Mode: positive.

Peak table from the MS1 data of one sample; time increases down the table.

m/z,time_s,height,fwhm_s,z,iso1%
266.878,104,3.7e3,7,-,-
229.142,104,2.8e3,3,-,-
174.052,104,2.1e3,14,-,-
191.940,104,2.6e3,31,-,-
162.007,104,2.1e3,68,-,-
257.975,105,3.4e3,13,-,-
289.927,105,3.0e3,19,-,-
239.966,106,4.5e3,6,-,-
134.117,107,8.5e3,10,1,8
279.907,107,3.0e3,3,-,-
79.018,107,2.4e3,104,-,-
126.990,107,6.0e3,4,-,-
185.558,107,2.1e3,4,-,-
169.044,107,2.0e3,17,-,-
920.277,108,2.5e3,2,2,92
266.882,108,3.1e3,2,-,-
282.903,108,2.0e3,4,-,-
356.058,108,2.6e3,24,-,-
255.945,109,8.4e3,3,-,-
216.089,109,3.6e3,3,-,-
236.999,109,5.9e3,12,-,-
309.937,109,2.2e3,13,-,-
272.933,110,7.7e3,7,-,-
241.979,110,5.8e3,7,-,-
220.166,110,4.2e3,13,-,-
274.968,110,2.8e3,3,-,-
357.076,110,2.0e3,33,-,-
230.886,110,2.3e3,9,-,-
720.230,111,4.5e3,2,3,84
257.979,111,3.1e3,4,-,-
271.916,111,2.7e3,9,-,-
323.091,111,2.1e3,4,-,-
215.092,111,7.9e3,25,-,-
256.954,111,3.0e3,14,-,-
249.918,111,2.7e3,6,-,-
261.898,112,3.4e3,28,-,-
221.020,112,2.0e3,6,-,-
268.103,112,4.5e3,6,-,-
274.965,112,2.5e3,4,-,-
219.156,112,2.2e3,3,-,-
